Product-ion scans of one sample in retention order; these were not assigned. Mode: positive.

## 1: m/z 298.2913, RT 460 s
Product m/z	rel_int
91.052	9
107.082	7
109.104	9
117.002	11
117.066	7
156.180	10
184.887	6
221.231	7
233.892	9
239.237	23
240.240	5
257.247	100
258.249	15
275.253	17

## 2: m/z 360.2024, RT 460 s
Product m/z	rel_int
105.032	38
106.041	6
163.075	100
164.079	27
165.092	5
211.127	6
307.221	5
334.253	5
358.298	6

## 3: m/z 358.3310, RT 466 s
Product m/z	rel_int
105.034	22
105.070	5
117.071	7
118.088	10
122.099	8
148.074	7
163.076	100
164.077	26
239.084	7
302.047	7
356.367	7

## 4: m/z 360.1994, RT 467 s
Product m/z	rel_int
105.033	19
136.952	6
149.056	5
163.075	100
164.077	17
178.997	5
339.220	5
357.227	8
358.309	8

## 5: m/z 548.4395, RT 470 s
Product m/z	rel_int
107.969	14
111.119	13
133.085	11
149.056	12
155.104	17
177.110	12
200.174	15
267.158	12
274.181	14
287.146	11
339.316	8
351.191	13
377.300	15
382.283	11
406.249	8
414.758	14
483.329	13
505.104	12
525.282	9
527.316	9
537.019	12
539.499	12
539.897	100
540.393	68
540.498	12
540.904	22
541.400	9
542.103	11
542.367	32
542.409	13
542.874	20
543.372	15
545.446	12
546.296	12

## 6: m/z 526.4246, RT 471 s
Product m/z	rel_int
133.088	9
134.089	8
168.107	8
182.095	8
221.132	8
279.224	10
287.184	8
295.685	8
340.323	8
349.193	8
359.213	9
359.994	8
384.225	12
393.217	6
393.254	8
395.229	7
399.308	8
446.126	9
471.846	8
507.502	10
517.883	100
518.382	63
518.889	14
519.384	26
519.894	8
520.368	6
520.862	15
524.412	49

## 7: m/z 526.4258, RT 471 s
Product m/z	rel_int
109.099	7
221.137	13
239.127	8
254.140	8
274.181	9
283.175	11
309.193	7
335.249	9
337.103	7
339.344	7
340.216	7
342.192	9
353.161	7
365.141	7
383.341	7
384.235	8
384.742	7
392.754	8
393.241	8
395.221	9
398.812	8
440.959	7
442.840	11
450.407	8
462.299	7
473.852	8
515.407	9
517.882	100
518.386	66
518.884	57
518.929	8
519.381	10
520.361	40
520.862	21
521.362	14
524.418	30

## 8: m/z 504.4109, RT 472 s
Product m/z	rel_int
123.114	13
133.086	23
141.113	24
177.110	10
208.133	14
221.140	11
254.140	28
267.188	11
274.177	13
295.689	13
298.674	10
303.857	11
318.225	11
331.172	12
370.740	16
373.214	9
399.312	11
436.807	12
437.326	11
473.313	13
488.874	12
495.870	100
496.371	86
496.873	60
497.369	21
498.346	43
498.495	12
498.852	68
499.067	7
499.356	8

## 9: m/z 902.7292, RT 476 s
Product m/z	rel_int
95.088	64
117.092	56
143.083	67
173.152	83
231.191	50
252.982	67
261.222	56
289.235	100
307.249	64
327.197	53
365.142	78
424.197	67
425.312	36
464.267	56
485.264	50
858.038	53
869.221	56
885.644	75
886.656	58

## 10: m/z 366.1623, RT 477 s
Product m/z	rel_int
151.097	90
263.851	90
342.218	100

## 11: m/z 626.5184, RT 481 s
Product m/z	rel_int
102.066	79
133.083	58
159.016	61
161.121	70
177.116	73
209.227	61
222.158	61
255.270	76
262.094	70
275.182	73
276.004	64
299.298	100
314.206	61
314.251	64
320.303	64
320.941	73
321.332	58
341.292	67
369.792	58
371.219	58
372.957	61
399.225	42
400.228	58
409.909	67
435.383	61
446.277	64
565.713	58
581.448	48
582.466	82
584.935	76
623.519	42
624.520	48

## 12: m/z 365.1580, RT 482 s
Product m/z	rel_int
107.034	86
107.970	86
149.024	91
214.966	100
243.102	68
281.861	86
285.270	95

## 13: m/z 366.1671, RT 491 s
Product m/z	rel_int
116.967	79
191.109	100
239.899	79
331.201	79
364.220	83

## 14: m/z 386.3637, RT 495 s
Product m/z	rel_int
98.931	70
105.032	61
105.071	100
106.082	70
118.090	61
122.097	67
123.105	67
199.078	73
228.136	61
232.168	58
249.069	58
384.288	49
384.332	67

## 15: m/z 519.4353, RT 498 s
Product m/z	rel_int
115.111	25
117.087	8
173.153	50
174.157	13
212.176	8
214.162	8
231.194	17
233.174	13
241.200	8
243.178	10
244.167	9
251.185	12
269.716	7
272.198	13
289.237	9
301.218	20
322.174	9
327.758	13
330.231	8
336.770	8
358.241	8
359.258	9
398.267	8
442.810	9
510.891	100
511.394	51
511.896	27
513.367	21
513.534	7
513.872	18
514.386	9

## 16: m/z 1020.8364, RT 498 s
Product m/z	rel_int
107.962	33
173.154	100
231.155	33
231.193	31
251.122	36
266.921	36
289.107	34
289.240	26
347.274	24
524.805	33
598.383	33
834.543	50
989.965	38
1003.737	26
1004.754	24

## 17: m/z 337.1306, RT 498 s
Product m/z	rel_int
145.068	90
151.096	90
256.265	100
258.267	90
281.838	90

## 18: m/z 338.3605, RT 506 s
Product m/z	rel_int
97.099	67
111.079	73
123.118	73
135.118	90
153.127	63
163.146	63
170.150	67
178.165	100
184.070	80
191.188	70
209.195	77
212.205	67
226.212	63
240.241	63
251.242	70
254.248	57
277.158	63
295.876	73
303.308	63
309.889	70
321.315	80
323.184	70
336.125	63

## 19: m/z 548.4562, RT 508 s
Product m/z	rel_int
115.111	14
115.136	6
117.090	14
173.153	14
175.127	7
231.190	8
233.174	9
241.195	11
243.174	9
250.215	7
270.221	12
278.208	6
298.736	11
299.248	10
301.213	13
328.276	6
330.239	6
338.107	6
385.805	6
386.301	7
425.327	6
482.855	6
487.334	8
539.914	100
540.414	54
540.917	13
541.423	17
542.389	25
542.893	18
546.365	7
546.526	7

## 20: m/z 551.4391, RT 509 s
Product m/z	rel_int
117.096	29
173.155	40
185.137	19
193.198	18
214.151	50
231.195	31
259.916	17
272.202	31
289.234	26
298.741	17
299.243	29
301.220	18
356.768	20
357.787	31
358.268	18
466.858	17
482.381	17
539.915	100
540.412	48
540.914	85
541.410	19
542.393	53
542.885	71
543.399	17
544.550	18
548.425	91
548.813	20
548.929	78
549.036	16
549.428	36
549.932	45

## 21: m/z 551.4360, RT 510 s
Product m/z	rel_int
115.113	22
117.090	20
173.154	56
185.137	12
214.153	44
231.195	15
232.185	10
233.175	21
243.174	10
269.722	17
270.218	16
272.198	21
291.208	11
298.735	11
301.216	16
337.105	10
347.287	18
365.133	13
385.803	11
405.321	11
445.316	12
539.914	100
540.417	65
540.915	21
541.416	17
542.390	54
542.891	32
543.398	18
548.427	96
548.930	83
549.428	55
549.935	29

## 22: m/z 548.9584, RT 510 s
Product m/z	rel_int
115.111	29
117.094	13
123.945	7
157.128	8
173.154	40
174.157	12
233.174	12
234.175	11
236.187	7
243.171	15
255.150	7
269.720	18
270.728	8
272.197	15
290.220	7
301.218	10
305.227	7
327.761	10
365.139	7
405.307	7
539.913	100
540.413	69
540.912	34
541.414	11
541.920	8
542.388	57
542.891	26
543.394	16
543.891	7

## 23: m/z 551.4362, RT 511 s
Product m/z	rel_int
115.110	38
117.090	9
173.154	32
174.157	12
175.130	8
214.152	12
231.192	23
232.195	9
233.173	20
243.176	20
269.719	21
270.217	10
289.241	8
298.734	11
301.221	12
301.725	11
302.213	11
309.232	8
311.220	8
330.240	10
369.262	8
405.315	8
445.316	8
483.369	9
539.913	63
540.415	64
540.914	35
541.412	20
542.389	53
542.891	37
543.397	14
548.428	60
548.929	100
549.426	59

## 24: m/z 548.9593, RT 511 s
Product m/z	rel_int
115.112	22
116.115	11
117.090	18
173.154	33
231.194	11
241.196	11
244.174	8
251.185	10
269.720	18
270.219	16
289.242	13
290.230	9
298.739	21
299.251	17
299.733	10
327.765	8
365.807	8
388.300	8
389.779	10
469.332	8
530.517	8
539.915	100
540.417	69
540.915	32
541.411	19
542.391	47
542.893	27
543.396	14
543.891	8

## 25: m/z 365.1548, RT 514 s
Product m/z	rel_int
107.966	100
128.950	64
129.058	64
158.972	94
184.888	67
226.951	67
244.108	58
307.301	61
363.442	67

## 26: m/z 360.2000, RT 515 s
Product m/z	rel_int
105.033	18
106.035	4
107.967	11
116.083	4
129.982	4
163.075	100
164.075	8
191.144	4
192.949	4
226.951	4
300.877	4

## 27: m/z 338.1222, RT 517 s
Product m/z	rel_int
107.970	100
321.144	87

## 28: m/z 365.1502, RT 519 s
Product m/z	rel_int
107.034	76
158.963	100
217.078	80
243.094	60
244.105	76

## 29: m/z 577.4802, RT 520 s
Product m/z	rel_int
115.114	7
117.088	14
173.152	44
231.195	12
233.175	10
269.720	8
270.215	7
272.205	15
272.701	7
289.236	12
291.221	9
298.738	14
299.747	7
319.251	7
327.760	21
330.232	8
347.281	21
356.776	8
359.266	10
406.330	8
527.478	7
568.935	94
569.438	100
569.935	23
570.448	11
571.414	14
571.917	12
572.411	7
574.480	7

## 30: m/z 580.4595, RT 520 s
Product m/z	rel_int
101.097	9
115.074	9
115.112	15
117.089	15
118.095	11
133.085	9
173.152	19
185.134	10
214.156	10
231.196	16
240.997	9
243.174	11
269.718	10
269.751	9
270.218	15
272.209	12
289.233	22
290.173	10
347.286	10
405.331	15
409.905	11
563.365	9
568.933	40
569.435	48
569.932	21
570.440	16
571.408	24
571.917	13
572.409	15
577.449	88
577.883	10
577.947	100
578.447	40

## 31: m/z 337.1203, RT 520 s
Product m/z	rel_int
152.110	91
321.300	83
334.207	100
335.185	100

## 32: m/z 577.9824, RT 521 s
Product m/z	rel_int
115.111	18
117.090	11
157.120	5
173.154	23
174.155	7
175.132	9
204.168	5
231.192	8
233.174	8
269.717	11
272.198	6
289.238	8
291.220	8
298.742	8
299.239	8
299.750	10
312.217	6
347.283	5
356.783	8
414.822	6
429.288	5
495.185	5
568.935	100
569.436	42
569.936	22
571.414	20
571.911	13
572.409	8
572.912	6
575.490	5
575.834	5

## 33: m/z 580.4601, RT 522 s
Product m/z	rel_int
115.110	18
116.115	9
117.091	16
173.154	38
174.155	7
175.131	13
214.154	7
231.193	9
232.200	8
241.205	7
250.199	9
269.723	13
270.219	8
272.196	12
291.209	8
298.742	10
301.216	15
313.197	6
327.761	7
385.806	6
568.933	52
569.437	41
569.936	34
570.439	12
571.409	29
571.918	12
572.411	7
572.881	8
572.924	9
577.449	84
577.950	100
578.027	6
578.453	48
578.952	20

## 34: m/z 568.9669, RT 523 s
Product m/z	rel_int
115.070	16
115.112	39
173.153	100
177.108	15
193.139	16
214.152	27
231.194	43
233.172	41
241.197	20
243.171	15
250.254	16
263.238	16
267.295	15
269.718	35
270.725	19
272.203	16
289.239	21
291.217	15
298.739	30
299.743	17
307.248	16
307.755	20
309.221	18
327.760	30
328.264	20
330.239	17
347.279	26
356.780	30
357.281	15
366.279	16
369.260	16
422.360	21
443.854	24
463.363	18
552.496	41
553.497	22

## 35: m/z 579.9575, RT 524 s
Product m/z	rel_int
115.113	19
117.089	9
173.153	28
174.156	8
175.133	5
191.163	5
214.155	8
231.198	11
233.172	12
243.177	10
269.720	14
270.219	10
272.203	6
298.740	5
299.245	5
301.220	8
301.719	6
327.759	6
330.745	5
405.321	6
561.511	5
568.934	67
569.438	27
569.936	18
570.446	5
571.414	19
571.910	20
572.411	12
573.388	5
577.448	91
577.950	100
578.447	35

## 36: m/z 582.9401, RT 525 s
Product m/z	rel_int
115.113	9
116.115	11
117.091	10
186.128	12
233.179	14
236.236	9
243.171	17
262.267	9
272.192	9
272.698	10
273.194	17
302.724	11
331.206	9
342.342	9
350.226	10
380.326	10
485.346	13
505.355	11
566.509	17
567.311	11
571.409	16
571.467	10
571.908	22
572.893	10
573.375	10
575.372	16
579.925	100
580.425	90
580.925	71
581.427	24

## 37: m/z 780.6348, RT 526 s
Product m/z	rel_int
115.072	93
115.113	45
116.082	45
117.089	82
173.152	98
173.179	50
175.131	61
197.114	48
204.171	45
206.967	48
227.209	55
231.195	75
262.206	66
312.221	43
337.245	61
364.398	45
365.134	100
366.134	57
427.314	43
429.278	55
441.167	59
463.796	45
505.806	45
547.676	45
561.378	43
619.394	48
734.493	45
772.048	43
778.519	70
779.044	48

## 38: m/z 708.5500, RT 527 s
Product m/z	rel_int
147.115	10
157.121	9
182.122	9
227.204	23
230.952	10
251.042	14
265.166	8
269.248	12
270.251	9
307.263	8
321.273	9
324.190	13
327.078	35
328.928	8
346.882	10
365.136	52
371.219	9
383.141	46
384.138	19
385.152	10
439.205	42
439.270	8
440.203	39
441.180	8
441.209	10
441.309	8
495.267	20
495.357	9
496.266	13
607.393	28
663.452	100
664.454	45
665.456	24
689.715	9
705.521	9
706.584	21

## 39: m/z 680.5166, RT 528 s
Product m/z	rel_int
96.089	9
205.152	9
227.200	7
256.227	9
263.185	7
268.228	7
281.247	7
284.722	9
285.837	11
299.169	8
307.110	7
307.332	7
310.312	7
321.254	9
327.081	12
328.082	14
337.108	27
365.137	21
366.136	10
383.140	28
384.152	8
439.205	27
439.294	11
440.210	16
487.323	8
495.264	25
496.271	15
551.334	7
563.973	11
607.380	9
609.390	7
641.870	8
662.258	7
663.455	100
664.457	25
665.461	23

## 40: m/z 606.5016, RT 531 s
Product m/z	rel_int
101.099	16
109.099	17
115.111	28
117.090	25
173.154	46
174.158	16
233.173	16
255.228	17
269.723	29
270.232	17
272.194	15
298.742	17
357.287	16
361.856	16
435.899	17
463.360	17
485.697	15
503.359	21
597.379	30
597.898	19
597.954	86
598.454	100
598.951	32
599.050	17
599.457	28
600.434	70
601.949	17
602.432	16
602.593	15
603.610	19
603.923	27
604.449	17

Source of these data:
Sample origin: Homo sapiens
Instrument: maXis
Preparation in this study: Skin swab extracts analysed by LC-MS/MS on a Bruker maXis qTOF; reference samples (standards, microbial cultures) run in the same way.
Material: skin swab
Data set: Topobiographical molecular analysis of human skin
